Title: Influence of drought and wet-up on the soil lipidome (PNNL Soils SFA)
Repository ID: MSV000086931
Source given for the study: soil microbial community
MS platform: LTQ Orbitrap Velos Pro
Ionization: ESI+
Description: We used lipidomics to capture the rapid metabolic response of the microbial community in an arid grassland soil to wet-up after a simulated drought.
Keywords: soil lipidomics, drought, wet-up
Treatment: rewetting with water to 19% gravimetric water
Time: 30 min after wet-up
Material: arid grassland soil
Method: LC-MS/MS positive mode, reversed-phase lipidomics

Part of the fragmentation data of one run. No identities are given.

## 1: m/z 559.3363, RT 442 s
33-100% at m/z 541.4037.
8-33% at m/z 540.3895; 491.3513; 542.4196; 523.4644; 503.2762.
0-8% at m/z 272.2825; 355.1284; 242.3031; 513.3691; 501.3698; 445.3645; 419.2255; 487.3544.

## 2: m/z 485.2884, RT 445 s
33-100% at m/z 467.3519; 133.0436; 351.1551.
8-33% at m/z 335.1963; 333.1518; 169.0176; 466.3517; 147.0064; 187.0294; 449.4603; 417.2767; 429.3239; 303.0843.
0-8% at m/z 153.0543.

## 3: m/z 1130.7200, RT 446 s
33-100% at m/z 850.5958.
8-33% at m/z 963.6765; 999.6790; 719.5136; 1017.7148; 569.4004; 1112.7572; 723.5110; 408.3207.
0-8% at m/z 700.5260; 592.3596; 842.5937; 832.6840; 539.3893.

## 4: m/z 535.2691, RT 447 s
33-100% at m/z 517.4303; 467.3327.
8-33% at m/z 399.2283; 516.7156; 499.5096; 479.1922; 343.1647; 466.4144; 465.3445; 451.1814; 411.2357; 507.2659.
0-8% at m/z 489.3988; 503.3266.

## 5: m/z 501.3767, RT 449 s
33-100% at m/z 483.3305; 409.3116; 427.2994.
8-33% at m/z 353.2556.
0-8% at m/z 433.2219.

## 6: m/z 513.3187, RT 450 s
33-100% at m/z 495.3518; 496.4020.
8-33% at m/z 445.2830; 477.3268; 457.2812; 427.2412; 441.2650; 411.2477.
0-8% at m/z 309.0936; 494.7405; 455.3105; 469.3557; 429.2710; 425.2652.

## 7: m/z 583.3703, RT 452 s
33-100% at m/z 515.3486; 565.4389.
8-33% at m/z 497.3649; 564.5662; 514.4146; 459.3401; 447.2950; 547.5154; 443.3001; 391.2891.
0-8% at m/z 513.4434; 527.3555; 429.3761; 441.3177.

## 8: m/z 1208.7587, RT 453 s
33-100% at m/z 1063.7130; 1190.7407.
8-33% at m/z 1191.7610; 663.4218; 1131.5770; 679.4820; 1139.6724; 1140.7717.
0-8% at m/z 1176.9934; 1062.1207; 1132.2826; 1173.0507; 1003.7775; 1122.7183.

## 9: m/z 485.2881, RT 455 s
33-100% at m/z 133.0233; 351.1044.
8-33% at m/z 333.1405; 168.9808; 335.1338; 147.0072; 467.4351; 187.0170.
0-8% at m/z 303.1671; 279.0600; 285.0455; 315.0771; 138.9988; 417.2126.

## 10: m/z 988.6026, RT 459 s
33-100% at m/z 970.6687; 971.5175.
8-33% at m/z 746.5285; 952.6668; 953.7785; 920.5480; 504.2462; 970.0117; 917.3896; 930.3373; 902.5124; 960.6504; 931.6115; 544.0126.

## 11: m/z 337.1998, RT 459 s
33-100% at m/z 188.9992; 132.9994; 149.0050; 171.0291.
8-33% at m/z 319.1776; 153.0619.
0-8% at m/z 111.0724; 217.0574; 99.1258; 301.2751.

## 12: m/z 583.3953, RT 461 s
33-100% at m/z 515.2587; 565.3655; 497.2830.
8-33% at m/z 459.2289; 523.2376; 447.2564; 441.2965; 547.3880.
0-8% at m/z 357.1663; 564.5010; 524.2330; 375.2014; 443.2676; 391.1954.

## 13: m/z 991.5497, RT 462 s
33-100% at m/z 507.2694.

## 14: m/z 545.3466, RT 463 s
33-100% at m/z 527.3903.
8-33% at m/z 477.2996; 489.3855; 526.3671; 509.3896; 486.3317; 488.4501; 528.3383; 475.2943; 443.2776; 421.2892.
0-8% at m/z 459.2610; 461.2940; 499.3930.

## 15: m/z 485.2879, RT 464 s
33-100% at m/z 133.0133; 351.1330.
8-33% at m/z 333.1056; 169.0831; 147.0877; 335.1358.
0-8% at m/z 187.0821; 467.2595; 279.0838; 303.0895; 243.1059; 139.0555; 315.1704; 285.1777.

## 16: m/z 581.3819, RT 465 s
33-100% at m/z 513.3642; 563.4083.
8-33% at m/z 441.2849; 457.2671; 495.3636; 445.2957; 525.3418; 545.4370; 479.3055.
0-8% at m/z 562.4845; 427.2935; 512.5183; 389.2152; 497.4457.

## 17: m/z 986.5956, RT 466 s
33-100% at m/z 968.7913; 969.6471; 502.3129.
8-33% at m/z 924.6372; 909.1029; 461.3143; 918.6066; 954.9010; 691.4286; 610.5093; 959.6827; 423.0833; 510.8337; 973.2949.

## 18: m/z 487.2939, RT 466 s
33-100% at m/z 133.0291; 134.0250; 353.1657.
8-33% at m/z 352.1740; 469.3136; 335.1597; 135.0287; 169.0900; 468.3712; 334.1345; 147.0697; 337.1712.
0-8% at m/z 351.1369; 170.0170.

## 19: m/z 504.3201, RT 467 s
33-100% at m/z 430.2570; 487.3006.
8-33% at m/z 486.3443; 356.2641.
0-8% at m/z 436.3587; 454.4083.

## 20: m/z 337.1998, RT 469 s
33-100% at m/z 133.0273; 188.9902; 149.0689; 170.9706.
8-33% at m/z 319.1582; 152.9883.
0-8% at m/z 99.1093; 217.0518; 301.0972; 111.1458.

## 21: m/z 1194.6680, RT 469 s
33-100% at m/z 1176.8037.
8-33% at m/z 1162.4403; 1150.8146; 1177.9412; 1158.9868; 1125.9893; 915.5213; 916.6031.
0-8% at m/z 1108.4110; 859.1334; 646.2657; 1126.8174; 1134.2740; 1066.6599.

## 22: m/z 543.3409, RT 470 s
33-100% at m/z 486.3996; 525.3832; 487.3490.
8-33% at m/z 485.4192; 475.3131; 507.4555; 524.3100.
0-8% at m/z 474.5521; 459.1454; 467.3738; 455.3088; 441.2713.

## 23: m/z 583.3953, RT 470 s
33-100% at m/z 307.1533; 373.1999.
8-33% at m/z 523.2353; 391.2099; 291.1582; 357.2048; 227.0584; 167.0376; 289.1427; 235.0959; 355.1895; 441.2623; 375.2152; 301.1430.

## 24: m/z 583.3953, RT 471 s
33-100% at m/z 515.3915; 565.4121.
8-33% at m/z 497.3718; 523.2676; 459.3074; 363.2453; 514.5054; 307.1474; 431.3140; 375.2457; 547.4216; 447.3031.
0-8% at m/z 441.2900; 443.3126.

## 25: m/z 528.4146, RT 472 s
33-100% at m/z 528.4136; 282.1143.
8-33% at m/z 283.1056; 195.0407; 281.0995; 196.0395; 510.3945; 197.0121; 359.1936.
0-8% at m/z 360.1926; 480.3875; 484.4425; 149.0398; 139.0343.

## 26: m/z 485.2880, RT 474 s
33-100% at m/z 133.0180; 351.1472.
8-33% at m/z 333.1229; 169.0046; 147.0088; 335.1545; 467.3156.
0-8% at m/z 285.1060; 187.0064; 279.0913; 151.0754; 303.1458; 139.0240; 315.1956.

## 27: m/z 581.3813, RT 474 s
33-100% at m/z 513.2845; 563.3961.
8-33% at m/z 441.2750; 495.3539; 457.2785; 445.1994; 525.2678.
0-8% at m/z 479.2835; 545.3336; 389.2203; 431.1744; 373.1549; 497.3398.

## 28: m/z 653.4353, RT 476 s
33-100% at m/z 635.3432; 595.3413.
8-33% at m/z 585.4015; 397.1829; 567.4462; 617.4447; 506.3153.
0-8% at m/z 597.3309; 625.4605; 577.4454; 551.3849; 569.3464; 565.4000; 636.4089.

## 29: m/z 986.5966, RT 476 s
33-100% at m/z 968.6103; 969.6094.
8-33% at m/z 918.4587; 967.8933; 950.1293; 951.7593.
0-8% at m/z 950.7849; 910.6424; 942.7195; 923.6482; 917.5353; 919.6595; 954.8063; 954.0919.

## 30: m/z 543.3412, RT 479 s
33-100% at m/z 525.3934.
8-33% at m/z 487.2489; 486.4160; 524.5029; 475.3615; 507.3286; 485.3871.
0-8% at m/z 526.3370; 469.3015; 419.1819; 497.3526; 515.4341; 483.4189; 441.2606.

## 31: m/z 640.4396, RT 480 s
33-100% at m/z 595.4485; 397.2319.
8-33% at m/z 199.0948; 577.4060; 622.4493; 379.2860.
0-8% at m/z 594.8201; 584.2795; 539.3546; 415.3130; 341.1551.

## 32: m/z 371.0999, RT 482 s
33-100% at m/z 266.9983; 355.0690; 285.0087.
8-33% at m/z 281.0502.
0-8% at m/z 149.0443; 299.0622.

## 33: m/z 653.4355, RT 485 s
33-100% at m/z 635.4532; 595.4833.
8-33% at m/z 585.2026; 397.3983; 427.4222; 617.5336; 569.3723; 506.3397; 625.5406; 636.5190; 551.4664; 509.4760; 472.7118.
0-8% at m/z 594.3301.

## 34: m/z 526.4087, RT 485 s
33-100% at m/z 470.1486; 281.1284; 195.0662.
8-33% at m/z 469.1226; 508.3848; 471.1645; 358.2147.
0-8% at m/z 509.4037; 478.4232; 167.1119.

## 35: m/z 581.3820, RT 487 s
33-100% at m/z 525.1793; 393.0854.
8-33% at m/z 337.0229; 469.1167.
0-8% at m/z 389.1947.

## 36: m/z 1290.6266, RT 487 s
33-100% at m/z 1272.8823.
8-33% at m/z 1254.9452; 1236.8019; 1130.6351; 1170.8964; 1246.9797; 1222.8964.
0-8% at m/z 826.5096; 986.5818; 1024.5148; 1208.9703; 1109.7024; 1198.7003; 267.0940.

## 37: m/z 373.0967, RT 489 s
33-100% at m/z 357.0668; 268.9956; 287.0063.
8-33% at m/z 235.0957; 355.1898; 266.9975; 285.0091; 267.9981; 286.0095.
0-8% at m/z 217.0857; 283.0472; 289.1405; 317.1368; 341.0368.

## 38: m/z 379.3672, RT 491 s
33-100% at m/z 379.3638.
8-33% at m/z 361.2694.
0-8% at m/z 343.3030; 320.1612; 319.2387; 323.1812; 309.1741; 362.2165; 295.2190; 287.2445; 307.1854; 311.1634; 351.2333; 291.2625.

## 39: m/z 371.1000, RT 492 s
33-100% at m/z 266.9983; 355.0692; 285.0087.
8-33% at m/z 281.0504; 247.0960.
0-8% at m/z 149.0445; 315.1585; 299.0611; 339.0376.

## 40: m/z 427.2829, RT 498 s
33-100% at m/z 303.0929; 409.2643.
8-33% at m/z 359.1521; 371.1546; 357.1578.
0-8% at m/z 391.2480.

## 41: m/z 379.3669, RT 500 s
33-100% at m/z 361.2354.
8-33% at m/z 287.1669; 343.2926; 323.1400; 295.1760.
0-8% at m/z 351.1896; 319.2122; 307.1760; 362.2453; 337.1736.

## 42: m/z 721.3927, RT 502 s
33-100% at m/z 653.2924; 703.4697; 581.3051; 619.3671; 665.3462.
8-33% at m/z 597.3337; 637.3785; 585.2872; 513.2391; 702.5261; 569.3308.
0-8% at m/z 663.3707; 635.4213; 685.5128.

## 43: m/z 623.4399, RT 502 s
33-100% at m/z 565.3875; 547.3541.
8-33% at m/z 605.4438.
0-8% at m/z 623.4445; 479.3481; 555.3681; 567.3454.

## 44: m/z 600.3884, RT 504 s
33-100% at m/z 515.2612; 582.4223; 565.3847; 497.2334; 583.3472; 409.1985.
8-33% at m/z 600.3857; 532.3168; 564.7225; 459.2471; 477.3558; 581.6727; 547.3279; 391.2433.

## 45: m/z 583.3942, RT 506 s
33-100% at m/z 565.3531; 515.3413.
8-33% at m/z 497.3458; 514.4509; 564.4312; 547.3798; 513.3202; 459.3048; 499.2747; 447.2375; 363.1965; 481.4299; 375.1916; 479.3177.

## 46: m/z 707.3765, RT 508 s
33-100% at m/z 639.3234; 689.4508.
8-33% at m/z 605.2980; 651.3365; 583.2857; 571.2469; 619.3247; 567.1873; 638.6830; 594.4482; 688.6375; 581.3170; 623.3139.
0-8% at m/z 649.4385.

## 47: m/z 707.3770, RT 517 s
33-100% at m/z 639.2828; 689.4635; 571.2581.
8-33% at m/z 605.3941; 651.2661; 619.3629; 594.5018; 583.2438; 567.3024; 463.3896; 623.3339; 581.2806.
0-8% at m/z 688.5855; 637.3553.

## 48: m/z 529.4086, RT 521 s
33-100% at m/z 511.4164; 437.3788; 455.3668.
8-33% at m/z 381.3492.

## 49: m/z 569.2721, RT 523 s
33-100% at m/z 551.3677; 501.3173; 513.1921.
8-33% at m/z 293.0693; 359.1798; 481.3229; 483.3009; 499.3214; 500.3520; 365.1678; 550.4255; 533.3654; 445.2731; 347.2453.

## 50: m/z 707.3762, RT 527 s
33-100% at m/z 639.2924; 689.5247.
8-33% at m/z 605.3430; 594.4772; 571.3361; 651.3797; 583.2953; 688.6799; 567.3414; 463.4169; 619.3619; 581.2236; 623.3150.
0-8% at m/z 649.4092.

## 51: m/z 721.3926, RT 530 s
33-100% at m/z 653.2976; 619.3661; 703.4764.
8-33% at m/z 581.3247; 665.3432; 637.3801; 585.3103; 597.2852; 569.3530; 513.2033.
0-8% at m/z 702.8625; 635.3306; 651.4393.

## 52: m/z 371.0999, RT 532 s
33-100% at m/z 266.9983; 355.0688; 285.0086.
8-33% at m/z 281.0501; 315.1579; 247.0958.
0-8% at m/z 149.0445; 299.0616; 339.0374.

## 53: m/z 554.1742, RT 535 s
33-100% at m/z 487.3304; 537.4282; 495.2781; 486.3561; 536.3682.
8-33% at m/z 431.2675; 430.2370; 511.3476; 418.3795; 499.2577; 485.4789; 519.4836; 513.4110; 419.2749.

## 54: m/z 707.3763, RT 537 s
33-100% at m/z 639.3232; 689.4690; 605.3211.
8-33% at m/z 688.4951; 651.3065; 583.1880; 567.2361; 571.1942; 581.2632; 638.5078; 594.4511; 649.4850; 619.3788; 671.4570.

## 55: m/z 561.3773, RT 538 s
33-100% at m/z 177.0075.
8-33% at m/z 144.9683; 543.3968; 251.0374.
0-8% at m/z 493.3354.

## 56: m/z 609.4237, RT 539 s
33-100% at m/z 551.3577; 591.4474.
8-33% at m/z 510.3857.
0-8% at m/z 541.3563; 590.6511; 573.4349.

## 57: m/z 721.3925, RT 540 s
33-100% at m/z 653.3015; 703.4948; 619.3408.
8-33% at m/z 581.2893; 665.3641; 585.3058; 569.3085; 637.3484; 702.7568; 597.3528; 513.2291; 663.3842.
0-8% at m/z 635.4022; 685.6349.

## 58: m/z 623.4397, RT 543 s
33-100% at m/z 545.2534; 605.2732.
8-33% at m/z 573.2483.
0-8% at m/z 351.3004; 289.1438; 563.2686; 379.2940.

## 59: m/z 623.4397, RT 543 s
33-100% at m/z 565.3079; 605.3514.
0-8% at m/z 479.3111; 510.4003; 555.3154; 567.2731.

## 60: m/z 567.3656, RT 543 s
33-100% at m/z 499.3025; 549.3670.
8-33% at m/z 498.3574; 443.2436; 431.2524; 481.2918; 497.3326; 363.1483.
0-8% at m/z 375.2615; 511.3065; 411.2217; 442.2944; 523.3127; 479.3380.

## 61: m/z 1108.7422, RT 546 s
33-100% at m/z 661.4340; 1090.7806; 643.4266.
8-33% at m/z 799.6055; 943.7791; 1072.7346; 1039.9500; 830.5811; 1080.6993.
0-8% at m/z 1040.7423; 1064.9282; 717.4406; 1091.6038; 625.4952.

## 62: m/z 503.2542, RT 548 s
33-100% at m/z 133.0204.
8-33% at m/z 485.3722; 369.1262; 186.9824.
0-8% at m/z 484.4944; 486.3306; 467.4015; 447.3027; 435.3411.

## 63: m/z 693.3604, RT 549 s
33-100% at m/z 675.4774; 625.3470; 605.3745; 637.3197.
8-33% at m/z 674.5711; 569.3270; 635.4883; 624.6140; 567.3745; 657.5146; 623.4564; 557.2554.
0-8% at m/z 607.3975; 591.4661.

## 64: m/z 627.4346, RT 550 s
33-100% at m/z 569.3251; 609.3915.
8-33% at m/z 627.4355.
0-8% at m/z 559.2894; 591.2737; 571.3228; 610.2979.

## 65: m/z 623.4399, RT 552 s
33-100% at m/z 565.3557.
8-33% at m/z 605.4036.
0-8% at m/z 555.4251; 479.2866.

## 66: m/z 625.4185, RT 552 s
33-100% at m/z 607.4220; 567.4000.
8-33% at m/z 569.2801; 557.2994; 499.2095; 566.5242; 606.7380; 589.5455; 537.4153; 549.3415; 501.3454.
0-8% at m/z 555.3629; 568.4531; 565.3702.

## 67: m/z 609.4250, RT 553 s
33-100% at m/z 551.3259; 591.4644.
8-33% at m/z 590.6107; 353.2344.
0-8% at m/z 541.3626; 577.3604; 573.4789.

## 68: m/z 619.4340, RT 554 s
33-100% at m/z 493.3782; 495.3465; 551.4234.
8-33% at m/z 601.4554; 563.3898; 549.4177; 343.1990.
0-8% at m/z 415.2568; 347.2141; 550.5060.

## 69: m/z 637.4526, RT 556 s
33-100% at m/z 561.3497.
8-33% at m/z 579.4242; 493.3413; 619.4626.
0-8% at m/z 569.3670; 425.2323.

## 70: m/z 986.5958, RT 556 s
33-100% at m/z 968.5772; 778.5267; 133.0464; 590.7893; 677.3431; 810.8219; 456.4213.
8-33% at m/z 301.3181; 220.7874; 158.9552; 703.5591; 663.2392.

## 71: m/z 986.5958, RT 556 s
33-100% at m/z 968.7235; 969.6589.
8-33% at m/z 483.2620; 967.9156; 928.7471; 950.7763; 951.7185; 918.7243; 954.8138; 917.6974; 942.6951.
0-8% at m/z 941.8026; 730.5651; 900.8988.

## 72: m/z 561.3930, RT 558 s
33-100% at m/z 493.3571; 425.2813.
8-33% at m/z 543.4293; 177.0220; 303.1392; 561.3968; 437.2975; 369.2176; 427.3264.
0-8% at m/z 491.3113; 475.3495; 505.3900; 542.4637; 492.4467.

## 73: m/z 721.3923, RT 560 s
33-100% at m/z 653.3716; 703.5002; 619.3565.
8-33% at m/z 585.2976; 581.2592; 665.3202; 637.3819; 597.3365; 702.7190; 652.6444; 513.3104; 569.2780; 663.4816.
0-8% at m/z 608.4099.

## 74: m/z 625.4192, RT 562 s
33-100% at m/z 607.4747; 567.3854.
8-33% at m/z 557.3726; 569.2131; 512.4070; 589.4140; 597.4665; 606.8171.
0-8% at m/z 608.5071; 579.4494; 499.3562; 523.2455; 555.3744; 501.2427.

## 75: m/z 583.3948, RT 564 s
33-100% at m/z 566.4302; 567.3741; 516.3297.
8-33% at m/z 565.6593; 482.3334; 499.3540; 498.4030; 380.1667; 500.3576; 515.4197; 359.2068; 548.3176; 528.3173; 444.2406.

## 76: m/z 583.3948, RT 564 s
33-100% at m/z 565.4050; 515.3455.
8-33% at m/z 379.1925; 481.3355; 564.4252; 527.1973; 514.4052; 497.3567; 443.3419; 361.1285; 499.3571; 459.3324; 547.4268; 363.2086.

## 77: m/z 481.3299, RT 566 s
33-100% at m/z 413.2277.
8-33% at m/z 463.3378; 357.1882; 345.1818; 273.1080.
0-8% at m/z 289.0906; 411.2766; 425.2644.

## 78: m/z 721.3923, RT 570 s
33-100% at m/z 653.3291; 703.5330; 619.3762.
8-33% at m/z 581.2867; 585.3126; 665.3837; 702.6898; 597.3392; 637.4564; 569.3934; 513.2585.
0-8% at m/z 608.5079; 663.4699; 635.4227.

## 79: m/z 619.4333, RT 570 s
33-100% at m/z 493.3478; 495.3058; 551.3079.
8-33% at m/z 601.4017; 563.3096; 347.1794; 415.1985; 549.3468; 343.1894.

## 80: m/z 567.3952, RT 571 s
33-100% at m/z 375.2148.
8-33% at m/z 357.2049; 285.1478; 374.2039; 359.2204; 341.2104.
0-8% at m/z 443.2782; 303.1586; 291.1587; 345.2049; 373.2003; 235.0960; 429.2622; 273.1479.

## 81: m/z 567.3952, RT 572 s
33-100% at m/z 499.3294.
8-33% at m/z 498.4241; 443.3067; 549.3870; 431.3187; 375.2480.
0-8% at m/z 359.2672; 497.4193; 511.3405; 548.4286; 481.3539; 430.3242; 341.2502.

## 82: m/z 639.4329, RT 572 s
33-100% at m/z 621.4512; 581.3897.
8-33% at m/z 583.3513; 571.4059; 611.4200; 620.7016; 603.5009; 563.4233; 492.3146; 551.4747; 580.5425.
0-8% at m/z 555.3098; 513.3018; 622.4853.

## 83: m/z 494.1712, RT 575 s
33-100% at m/z 240.2315.
8-33% at m/z 258.2421; 466.3872; 195.1363.
0-8% at m/z 418.1225; 490.8479; 250.1389; 437.1787; 299.2961; 208.2025; 263.2113; 450.2830; 94.8814; 241.7580.

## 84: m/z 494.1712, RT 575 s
33-100% at m/z 476.3762.
8-33% at m/z 240.2923; 477.3050; 466.3758; 426.1200; 438.1920; 458.3753.
0-8% at m/z 475.4208; 445.2046; 462.3123; 459.4092; 448.3290; 451.2092; 449.4076.

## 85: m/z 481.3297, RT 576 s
33-100% at m/z 413.2635; 463.3727.
8-33% at m/z 357.1891; 345.1857; 273.1410; 289.1195.
0-8% at m/z 425.2794; 411.2728; 407.4211.

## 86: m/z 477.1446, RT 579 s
33-100% at m/z 459.3667.
8-33% at m/z 421.2204; 393.2697; 442.4095; 458.4355; 441.3490; 409.3064.
0-8% at m/z 460.3597; 367.2793; 431.4296; 357.2281; 449.3931; 433.5180; 407.2821.

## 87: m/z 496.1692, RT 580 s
33-100% at m/z 478.2914.
8-33% at m/z 479.4944; 412.2979; 440.3463; 428.1689.
0-8% at m/z 372.2732; 426.2278; 452.2826; 468.3936; 460.4137; 434.3604; 184.0111; 394.3578; 487.6581.

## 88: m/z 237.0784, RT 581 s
33-100% at m/z 219.1676.
8-33% at m/z 201.0803; 195.2029; 161.2016; 137.0384; 138.9586; 145.0873.
0-8% at m/z 181.0738; 177.1624; 121.0944; 167.0544; 115.0895; 209.0536; 127.1713.

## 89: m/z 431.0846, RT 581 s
33-100% at m/z 343.0155.
8-33% at m/z 341.0140; 342.0158; 361.0698; 413.3240.

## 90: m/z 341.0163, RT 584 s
33-100% at m/z 324.9590; 323.1842.
8-33% at m/z 322.2625; 285.1089; 325.9810; 267.3073; 298.2437; 308.1621; 280.2208; 299.3072; 269.2419; 221.0742.
0-8% at m/z 271.1253; 253.1958.

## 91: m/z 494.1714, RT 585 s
33-100% at m/z 476.3662; 477.2928.
8-33% at m/z 240.2444; 466.4196; 438.3242; 426.1714; 445.1351; 475.4616.
0-8% at m/z 409.2906; 439.2387; 485.9625; 436.2271; 410.2735; 462.2819.
